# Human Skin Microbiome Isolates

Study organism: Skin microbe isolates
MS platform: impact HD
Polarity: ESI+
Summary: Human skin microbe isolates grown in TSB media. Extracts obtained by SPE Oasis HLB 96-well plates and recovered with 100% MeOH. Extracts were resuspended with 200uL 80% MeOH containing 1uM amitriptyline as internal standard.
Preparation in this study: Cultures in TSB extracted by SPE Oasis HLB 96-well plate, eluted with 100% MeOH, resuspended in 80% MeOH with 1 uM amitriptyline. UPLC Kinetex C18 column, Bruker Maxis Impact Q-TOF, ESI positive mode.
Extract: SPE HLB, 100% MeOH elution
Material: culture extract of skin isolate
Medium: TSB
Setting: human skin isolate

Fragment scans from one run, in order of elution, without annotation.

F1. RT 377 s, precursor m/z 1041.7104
• 227.1606;32
• 328.1776;24
• 352.2405;27
• 441.2662;39
• 442.2695;34
• 483.3396;24
• 484.3428;27
• 597.4304;29
• 685.4520;49
• 686.4547;99
• 687.4574;42
• 1037.7020;100
• 1038.7046;89
• 1039.7078;25

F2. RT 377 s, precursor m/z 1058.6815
• 707.4392;1
• 1058.6797;100

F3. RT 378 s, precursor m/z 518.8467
• 84.0166;37
• 86.0689;100
• 102.0290;45
• 130.0266;32
• 199.1625;84
• 201.1064;65
• 223.1888;33
• 227.1598;75
• 229.1014;30
• 328.1763;66
• 342.1901;42
• 352.2393;64
• 370.2512;28
• 441.2663;49

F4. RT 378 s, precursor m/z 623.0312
• 289.9307;6
• 331.9438;9
• 351.9512;7
• 393.9637;23
• 413.9716;14
• 415.9664;10
• 455.9828;23
• 457.9775;7
• 475.9904;22
• 477.9849;36
• 540.0045;100
• 541.0074;11
• 558.0150;27
• 623.0316;94

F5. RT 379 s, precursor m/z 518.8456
• 86.0694;78
• 102.0298;31
• 130.0262;27
• 199.1636;67
• 201.1077;55
• 227.1600;100
• 229.1039;36
• 245.1712;32
• 324.2442;32
• 328.1754;50
• 342.1936;54
• 352.2391;58
• 370.2490;35
• 441.2635;41

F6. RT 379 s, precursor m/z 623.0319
• 289.9311;8
• 331.9442;14
• 351.9521;8
• 353.9454;6
• 393.9651;22
• 413.9701;12
• 415.9663;16
• 455.9839;20
• 475.9899;20
• 477.9860;39
• 540.0042;100
• 541.0051;8
• 558.0153;31
• 623.0325;83

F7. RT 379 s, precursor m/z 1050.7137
• 227.1607;27
• 342.1936;34
• 352.2390;21
• 455.2816;48
• 465.3282;22
• 483.3384;28
• 596.4254;34
• 699.4660;99
• 700.4708;38
• 709.5123;18
• 937.6280;22
• 1046.6708;100
• 1047.6740;54
• 1050.7142;94

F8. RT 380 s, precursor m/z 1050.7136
• 227.1603;28
• 342.1936;36
• 352.2400;24
• 370.2517;18
• 455.2818;51
• 465.3278;20
• 483.3396;28
• 568.3685;21
• 596.4265;31
• 699.4666;100
• 700.4702;39
• 937.6279;23
• 1046.6703;31
• 1050.7124;97

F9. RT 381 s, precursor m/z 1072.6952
• 721.4464;1
• 1072.6956;100

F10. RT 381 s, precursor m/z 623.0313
• 289.9316;8
• 331.9455;11
• 351.9513;9
• 393.9633;22
• 413.9715;14
• 415.9657;12
• 455.9829;16
• 457.9808;6
• 475.9907;24
• 477.9854;35
• 540.0038;100
• 541.0059;12
• 558.0142;32
• 623.0319;92

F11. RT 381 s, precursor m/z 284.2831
• 88.0492;13
• 102.0655;11
• 116.0891;4
• 200.1844;5
• 284.2834;100

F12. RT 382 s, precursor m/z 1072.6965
• 721.4492;1
• 828.5101;1
• 1072.6957;100

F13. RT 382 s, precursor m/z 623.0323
• 289.9329;8
• 331.9441;12
• 351.9519;12
• 393.9633;24
• 413.9711;16
• 415.9667;16
• 455.9838;20
• 457.9799;8
• 475.9890;23
• 477.9853;43
• 540.0035;100
• 541.0080;12
• 558.0154;32
• 623.0315;95

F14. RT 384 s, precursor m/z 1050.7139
• 227.1606;27
• 342.1931;22
• 441.2658;28
• 455.2823;27
• 497.3556;17
• 596.4269;16
• 610.4427;18
• 685.4511;66
• 686.4531;23
• 699.4675;42
• 700.4697;16
• 709.5128;14
• 937.6278;17
• 1050.7135;100

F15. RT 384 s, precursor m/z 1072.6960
• 1072.6957;100

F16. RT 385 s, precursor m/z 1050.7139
• 227.1606;24
• 328.1776;18
• 366.2560;21
• 384.2675;16
• 441.2659;42
• 479.3446;19
• 497.3556;25
• 554.3531;15
• 610.4429;27
• 685.4510;100
• 686.4536;38
• 709.5128;15
• 937.6258;14
• 1050.7140;92

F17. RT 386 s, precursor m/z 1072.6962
• 707.4334;1
• 1072.6958;100

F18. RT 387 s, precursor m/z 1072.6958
• 1072.6952;100

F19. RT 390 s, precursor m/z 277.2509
• 110.0591;3
• 115.0318;2
• 122.0602;14
• 123.0681;68
• 124.0712;4
• 135.0704;10
• 136.0780;6
• 137.0834;5
• 149.0893;5
• 155.0670;3
• 178.0604;2
• 218.0926;2
• 262.2277;8
• 277.2519;100

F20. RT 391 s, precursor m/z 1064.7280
• 227.1615;3
• 342.1927;5
• 455.2819;7
• 497.3551;4
• 610.4405;5
• 699.4639;11
• 700.4711;5
• 951.6389;3
• 1058.6772;10
• 1059.6853;9
• 1060.6854;100
• 1061.6882;43
• 1062.6913;10
• 1064.7281;13

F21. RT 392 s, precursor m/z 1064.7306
• 227.1608;16
• 342.1943;15
• 441.2654;12
• 455.2820;16
• 624.4558;9
• 685.4500;33
• 686.4551;10
• 699.4667;23
• 700.4686;9
• 1058.6785;10
• 1060.6863;100
• 1061.6877;45
• 1062.6901;9
• 1064.7284;42

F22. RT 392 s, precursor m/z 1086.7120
• 842.5292;1
• 1058.6803;1
• 1059.6935;1
• 1072.7068;1
• 1073.6915;1
• 1080.6599;1
• 1082.6638;2
• 1083.6760;1
• 1084.6947;1
• 1086.7111;100

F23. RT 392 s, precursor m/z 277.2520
• 122.0604;17
• 123.0682;66
• 124.0714;5
• 135.0703;6
• 136.0768;7
• 149.0859;7
• 262.2290;5
• 277.2517;100

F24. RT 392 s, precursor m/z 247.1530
• 107.0359;4
• 120.0590;6
• 124.0629;100
• 125.0661;10
• 148.0653;30
• 154.0542;10
• 165.0936;13

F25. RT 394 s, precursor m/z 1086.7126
• 1086.7123;100

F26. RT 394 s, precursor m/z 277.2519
• 121.0528;2
• 122.0602;24
• 123.0683;70
• 124.0713;4
• 135.0705;6
• 136.0773;7
• 137.0838;2
• 149.0861;5
• 262.2249;7
• 277.2515;100

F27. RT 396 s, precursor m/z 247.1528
• 70.0361;7
• 107.0348;17
• 120.0565;6
• 124.0637;100
• 125.0695;9
• 148.0658;28
• 149.0668;5
• 154.0545;5
• 165.0951;10

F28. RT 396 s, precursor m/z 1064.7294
• 227.1607;30
• 328.1778;22
• 342.1936;15
• 380.2728;24
• 398.2842;18
• 441.2657;47
• 493.3600;19
• 511.3713;28
• 554.3537;17
• 624.4587;26
• 685.4511;100
• 686.4532;36
• 1060.6871;18
• 1064.7290;77

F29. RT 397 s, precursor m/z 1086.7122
• 707.4383;1
• 1086.7114;100

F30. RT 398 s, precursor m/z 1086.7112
• 842.5284;1
• 1059.6716;1
• 1072.6945;2
• 1073.6948;1
• 1074.7029;1
• 1080.6749;1
• 1081.6663;1
• 1082.6687;2
• 1086.7103;100

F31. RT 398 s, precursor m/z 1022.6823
• 199.1618;22
• 227.1606;40
• 328.1784;31
• 338.2249;33
• 356.2333;20
• 441.2650;71
• 451.3134;26
• 469.3228;37
• 554.3516;29
• 582.4091;30
• 671.4343;40
• 685.4512;100
• 686.4556;35
• 1022.6823;93

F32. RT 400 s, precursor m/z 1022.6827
• 199.1657;22
• 227.1601;41
• 328.1765;42
• 338.2196;23
• 356.2361;25
• 441.2649;65
• 451.3130;22
• 469.3220;36
• 554.3513;24
• 582.4102;32
• 671.4319;35
• 685.4506;100
• 686.4534;30
• 1022.6815;90

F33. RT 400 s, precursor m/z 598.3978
• 89.0314;1
• 123.0191;3
• 309.1546;2
• 311.2860;5
• 312.3148;3
• 313.3214;2
• 351.1678;1
• 543.4394;1
• 595.3619;2
• 595.5858;2
• 596.3882;2
• 596.5430;2
• 596.5928;8
• 598.3962;100

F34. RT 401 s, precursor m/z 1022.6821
• 201.1079;17
• 227.1598;35
• 229.1028;21
• 328.1761;27
• 338.2246;27
• 356.2351;20
• 441.2641;60
• 451.3141;23
• 469.3217;29
• 582.4125;40
• 671.4319;29
• 685.4497;100
• 686.4567;41
• 1022.6788;99

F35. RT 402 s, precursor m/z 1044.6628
• 227.1606;1
• 328.1776;2
• 342.1978;2
• 373.2008;2
• 441.2645;4
• 479.3398;2
• 497.3554;2
• 554.3514;1
• 610.4437;2
• 671.4315;3
• 685.4481;6
• 1041.7188;2
• 1042.7401;1
• 1044.6644;100

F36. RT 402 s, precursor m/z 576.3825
• 89.0336;1
• 133.0629;2
• 137.0369;1
• 177.0930;2
• 307.0609;1
• 459.2589;1
• 573.3560;1
• 573.3993;3
• 573.4528;3
• 574.2904;1
• 574.3594;2
• 574.4101;2
• 574.4542;2
• 576.3827;100

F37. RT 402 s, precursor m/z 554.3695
• 144.0545;2
• 205.0656;2
• 211.1276;2
• 229.1417;6
• 253.1300;2
• 550.6308;2
• 551.2568;2
• 551.3074;2
• 551.3553;2
• 551.5071;3
• 551.6326;19
• 552.5005;2
• 552.6312;3
• 554.3691;100

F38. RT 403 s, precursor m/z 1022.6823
• 227.1607;36
• 229.1014;18
• 245.1707;20
• 328.1789;32
• 338.2219;38
• 441.2642;61
• 451.3109;26
• 469.3215;38
• 554.3522;19
• 582.4120;31
• 671.4393;29
• 685.4514;100
• 686.4518;31
• 1022.6803;97

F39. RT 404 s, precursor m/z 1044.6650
• 86.0680;1
• 199.1638;1
• 227.1611;1
• 328.1784;2
• 360.2038;1
• 373.1986;1
• 441.2664;2
• 497.3577;1
• 671.4333;1
• 685.4470;3
• 1029.5363;1
• 1041.7328;3
• 1042.7369;2
• 1044.6636;100

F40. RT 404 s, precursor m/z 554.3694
• 123.0174;2
• 133.0647;2
• 183.1309;4
• 211.1273;3
• 229.1384;5
• 237.0955;3
• 283.2599;2
• 326.2068;2
• 550.6259;2
• 551.5110;2
• 551.6295;26
• 552.5036;3
• 552.6280;4
• 554.3688;100

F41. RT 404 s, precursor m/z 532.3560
• 86.0681;2
• 181.0632;2
• 197.0678;2
• 417.2506;5
• 433.2326;2
• 473.3177;2
• 495.2978;25
• 496.2941;2
• 529.3483;3
• 529.4169;5
• 530.2574;2
• 530.3653;2
• 530.4262;2
• 532.3550;100

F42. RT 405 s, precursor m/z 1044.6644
• 227.1567;1
• 299.2546;1
• 441.2693;2
• 497.3476;1
• 570.3339;1
• 610.4457;1
• 671.4356;1
• 685.4457;1
• 806.5241;1
• 1009.5374;1
• 1028.5305;1
• 1041.7181;2
• 1042.7343;1
• 1044.6637;100

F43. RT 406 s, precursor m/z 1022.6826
• 227.1596;38
• 229.1042;23
• 328.1762;37
• 338.2248;25
• 441.2644;68
• 442.2703;21
• 451.3096;22
• 469.3260;32
• 554.3501;20
• 582.4091;38
• 671.4296;33
• 685.4500;100
• 686.4506;31
• 1022.6819;77

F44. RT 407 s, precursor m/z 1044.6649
• 86.0677;1
• 227.1551;1
• 299.2439;1
• 342.1900;1
• 384.2678;1
• 441.2654;1
• 610.4487;1
• 685.4589;2
• 800.4741;1
• 807.3909;1
• 937.6515;1
• 1028.5363;2
• 1029.5460;1
• 1044.6642;100

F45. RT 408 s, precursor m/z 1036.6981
• 227.1605;26
• 328.1778;22
• 352.2396;23
• 370.2518;18
• 441.2644;52
• 465.3282;21
• 483.3391;31
• 554.3531;19
• 578.4149;15
• 596.4268;34
• 685.4511;100
• 686.4565;43
• 923.6094;18
• 1036.6968;84

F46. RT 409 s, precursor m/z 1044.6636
• 328.1678;1
• 685.4572;1
• 707.4390;1
• 728.4974;1
• 1027.5552;1
• 1028.5378;2
• 1042.7335;1
• 1044.6631;100

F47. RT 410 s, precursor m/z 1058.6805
• 685.4512;1
• 1054.5452;1
• 1055.5310;1
• 1058.6802;100

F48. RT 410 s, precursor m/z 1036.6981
• 227.1608;23
• 328.1776;28
• 342.1937;18
• 352.2413;24
• 370.2509;15
• 441.2657;55
• 465.3282;17
• 483.3389;30
• 596.4258;32
• 685.4540;100
• 686.4545;40
• 695.4957;14
• 923.6133;15
• 1036.6970;68

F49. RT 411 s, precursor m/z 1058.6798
• 227.1572;1
• 707.4326;1
• 814.5024;1
• 1044.6655;1
• 1054.5317;1
• 1055.5248;1
• 1058.6791;100

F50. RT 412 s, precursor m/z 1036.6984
• 227.1610;37
• 229.1040;16
• 326.2353;16
• 328.1773;31
• 352.2393;19
• 370.2519;18
• 441.2658;52
• 465.3253;28
• 483.3404;38
• 554.3508;24
• 596.4271;35
• 685.4511;100
• 686.4560;44
• 1036.6981;86

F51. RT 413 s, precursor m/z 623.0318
• 289.9331;7
• 331.9440;14
• 351.9516;9
• 393.9634;26
• 413.9699;16
• 415.9674;14
• 455.9832;23
• 457.9786;7
• 475.9904;25
• 477.9853;37
• 540.0039;100
• 541.0077;9
• 558.0156;31
• 623.0317;87

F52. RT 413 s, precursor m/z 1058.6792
• 395.2022;1
• 707.4327;1
• 1054.5291;1
• 1055.5403;1
• 1056.6053;1
• 1058.6797;100

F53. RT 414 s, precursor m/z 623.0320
• 269.9240;7
• 289.9313;9
• 331.9447;16
• 351.9518;12
• 393.9639;25
• 413.9708;18
• 415.9661;16
• 455.9828;21
• 475.9891;29
• 477.9848;38
• 540.0039;100
• 541.0065;10
• 558.0151;35
• 623.0317;83

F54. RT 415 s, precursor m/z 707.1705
• 223.0489;2
• 299.0501;2
• 299.2475;5
• 300.2484;2
• 355.0633;3
• 356.0639;3
• 357.0578;2
• 361.0175;2
• 372.0933;2
• 537.4843;18
• 538.4868;6
• 565.5153;3
• 705.3810;2
• 707.1696;100

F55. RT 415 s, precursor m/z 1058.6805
• 814.4937;1
• 1054.5175;1
• 1055.5377;2
• 1056.5312;1
• 1058.6776;100

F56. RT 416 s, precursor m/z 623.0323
• 289.9323;9
• 331.9447;12
• 351.9502;10
• 393.9638;27
• 413.9698;17
• 415.9671;16
• 455.9836;22
• 457.9788;7
• 475.9898;23
• 477.9859;39
• 540.0042;100
• 541.0048;9
• 558.0156;35
• 623.0323;81

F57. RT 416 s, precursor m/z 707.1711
• 97.0765;3
• 111.0923;4
• 284.9948;4
• 299.2448;15
• 355.0610;4
• 357.0625;5
• 523.4814;3
• 537.4859;67
• 538.4900;17
• 565.5193;10
• 705.3559;3
• 705.3933;4
• 705.4869;4
• 707.1702;100

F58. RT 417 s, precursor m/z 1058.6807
• 685.4415;1
• 707.4389;1
• 753.4702;1
• 873.5466;1
• 1044.6605;1
• 1054.5317;2
• 1055.5294;1
• 1056.5847;1
• 1058.6807;100

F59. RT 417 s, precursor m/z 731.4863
• 194.9852;100
• 537.4866;14
• 538.4890;7
• 559.4671;3
• 687.4445;7
• 731.4869;15

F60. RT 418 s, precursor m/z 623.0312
• 289.9321;7
• 331.9459;12
• 351.9518;11
• 393.9637;24
• 413.9709;15
• 415.9665;13
• 455.9825;20
• 457.9774;6
• 475.9891;25
• 477.9846;39
• 540.0035;100
• 541.0060;9
• 558.0147;31
• 623.0318;83

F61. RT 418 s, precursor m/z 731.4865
• 194.9854;100
• 195.9882;7
• 537.4858;20
• 538.4874;8
• 559.4644;5
• 687.4432;11
• 688.4535;3
• 731.4872;15

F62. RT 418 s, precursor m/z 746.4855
• 194.9855;100
• 242.1801;22
• 293.2086;12
• 299.2047;32
• 327.1989;21
• 328.2034;11
• 343.1957;16
• 345.2123;12
• 446.2091;19
• 458.2461;13
• 486.2393;21
• 504.2508;15
• 551.5037;12
• 746.4862;15

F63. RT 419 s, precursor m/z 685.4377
• 685.4385;100

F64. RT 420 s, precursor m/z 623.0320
• 289.9320;7
• 331.9450;13
• 351.9515;9
• 393.9640;25
• 413.9704;16
• 415.9656;14
• 455.9826;22
• 457.9778;6
• 475.9890;26
• 477.9855;40
• 540.0039;100
• 541.0055;11
• 558.0144;36
• 623.0316;97

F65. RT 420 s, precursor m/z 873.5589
• 274.9574;7
• 285.2290;1
• 299.2466;11
• 300.2494;3
• 323.0863;1
• 573.2206;9
• 574.2166;3
• 631.3292;7
• 632.3338;2
• 645.3475;11
• 646.3517;3
• 739.4513;1
• 871.4775;3
• 873.5596;100

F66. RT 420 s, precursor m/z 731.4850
• 176.9734;3
• 194.9852;100
• 195.9885;4
• 537.4857;13
• 538.4905;7
• 559.4736;4
• 686.4368;3
• 687.4410;10
• 688.4473;3
• 731.4808;12

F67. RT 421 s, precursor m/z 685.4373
• 685.4373;100

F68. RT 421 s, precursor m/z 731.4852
• 194.9855;100
• 195.9883;3
• 537.4866;15
• 538.4866;5
• 577.4893;3
• 686.4367;3
• 687.4453;13
• 688.4478;5
• 731.4835;13

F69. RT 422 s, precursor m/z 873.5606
• 274.9592;8
• 275.9599;2
• 299.2478;14
• 300.2560;1
• 493.2536;1
• 555.2141;2
• 573.2167;10
• 574.2261;3
• 617.3052;2
• 631.3314;6
• 645.3492;3
• 646.3523;3
• 871.4788;5
• 873.5595;100

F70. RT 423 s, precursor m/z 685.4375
• 685.4371;100

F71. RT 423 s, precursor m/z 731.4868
• 194.9856;100
• 195.9899;5
• 239.2220;3
• 537.4849;18
• 538.4875;9
• 559.4649;5
• 686.4385;7
• 687.4429;24
• 688.4424;5
• 731.4842;13

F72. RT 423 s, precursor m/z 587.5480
• 163.0528;1
• 237.0944;3
• 283.2487;2
• 486.3018;2
• 519.2553;2
• 525.8920;1
• 529.4555;2
• 558.0093;3
• 559.0258;1
• 585.2759;2
• 585.3851;3
• 585.4392;7
• 585.4846;3
• 587.5480;100

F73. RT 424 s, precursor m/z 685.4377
• 683.4241;1
• 685.4368;100

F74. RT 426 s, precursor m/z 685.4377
• 685.4369;100

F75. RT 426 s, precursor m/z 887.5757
• 299.2489;1
• 300.2512;1
• 347.0918;1
• 645.3461;12
• 646.3511;4
• 647.3426;1
• 753.4657;1
• 887.5756;100

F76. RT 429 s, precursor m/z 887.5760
• 299.2469;2
• 300.2509;1
• 347.0858;1
• 365.0968;1
• 405.1283;1
• 524.4692;1
• 631.3281;1
• 632.3337;1
• 645.3458;15
• 646.3504;4
• 647.3517;1
• 659.3685;1
• 887.5759;100

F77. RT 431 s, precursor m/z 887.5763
• 64.9472;1
• 90.9493;1
• 197.0626;1
• 299.2458;2
• 300.2502;1
• 365.0988;1
• 631.3326;1
• 645.3441;12
• 646.3525;3
• 647.3463;1
• 659.3884;1
• 753.4627;1
• 754.4803;1
• 887.5760;100

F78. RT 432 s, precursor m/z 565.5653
• 281.2827;16
• 282.2679;87
• 283.2699;19
• 284.2793;5
• 299.2942;14
• 300.2996;5
• 309.3147;18
• 310.3002;100
• 311.3031;17
• 312.3153;6
• 327.3261;17
• 563.3703;6
• 565.5586;5

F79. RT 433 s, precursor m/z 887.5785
• 158.9464;1
• 226.9371;1
• 299.2462;2
• 447.2003;1
• 587.5423;1
• 631.3369;4
• 632.3240;1
• 645.3439;8
• 646.3510;3
• 647.3562;1
• 659.3794;1
• 680.4293;1
• 753.4735;1
• 887.5778;100

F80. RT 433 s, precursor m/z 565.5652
• 267.2539;3
• 281.2839;16
• 282.2676;100
• 283.2719;18
• 284.2808;9
• 299.2946;17
• 300.2977;7
• 309.3168;13
• 310.3014;85
• 311.3025;26
• 312.3106;8
• 327.3250;12
• 328.3282;5

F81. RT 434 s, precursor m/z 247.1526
• 107.0350;6
• 120.0575;5
• 124.0639;100
• 125.0664;7
• 148.0659;35
• 165.0951;10

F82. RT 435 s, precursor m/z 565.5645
• 281.2836;18
• 282.2679;100
• 283.2708;24
• 299.2948;19
• 300.2998;4
• 309.3143;16
• 310.3004;98
• 311.3051;20
• 312.3069;3
• 327.3259;19

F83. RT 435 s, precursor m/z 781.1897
• 105.0444;3
• 116.1197;10
• 124.0630;2
• 284.9984;2
• 299.0522;3
• 301.0468;2
• 355.0582;4
• 356.0616;4
• 357.0613;5
• 359.0185;2
• 495.2616;2
• 607.3986;2
• 779.5209;2
• 781.1907;100

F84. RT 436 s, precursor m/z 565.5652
• 281.2840;14
• 282.2681;90
• 283.2705;22
• 284.2841;9
• 299.2945;17
• 300.2978;6
• 309.3176;12
• 310.3003;100
• 311.3026;28
• 312.3094;5
• 327.3278;14
• 328.3317;6
• 565.5643;6

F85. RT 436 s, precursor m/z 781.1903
• 105.0432;2
• 116.1192;11
• 124.0669;2
• 224.0538;2
• 284.9935;2
• 299.0526;8
• 300.0527;4
• 355.0605;3
• 356.0630;4
• 357.0555;6
• 361.0177;3
• 551.3258;3
• 778.5710;2
• 781.1899;100

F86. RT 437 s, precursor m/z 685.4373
• 685.4368;100

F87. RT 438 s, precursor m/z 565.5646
• 281.2823;10
• 282.2678;100
• 283.2694;18
• 284.2823;3
• 299.2961;11
• 300.2971;4
• 309.3144;13
• 310.3008;95
• 311.3034;19
• 327.3277;15
• 328.3324;5

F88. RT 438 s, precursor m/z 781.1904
• 105.0447;15
• 116.1204;50
• 117.1243;7
• 118.0981;6
• 122.0740;30
• 175.0151;6
• 495.2695;6
• 551.3238;9
• 607.3868;6
• 777.5933;8
• 778.5321;5
• 779.4831;7
• 779.5355;5
• 781.1909;100

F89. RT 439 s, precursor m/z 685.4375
• 685.4366;100

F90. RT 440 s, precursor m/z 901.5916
• 317.0575;1
• 405.1280;1
• 475.1396;1
• 538.4920;1
• 587.5425;1
• 611.1639;1
• 645.3416;7
• 646.3399;2
• 659.3624;3
• 660.3730;2
• 898.5063;1
• 899.5569;1
• 901.5916;100

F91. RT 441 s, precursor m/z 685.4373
• 685.4373;100
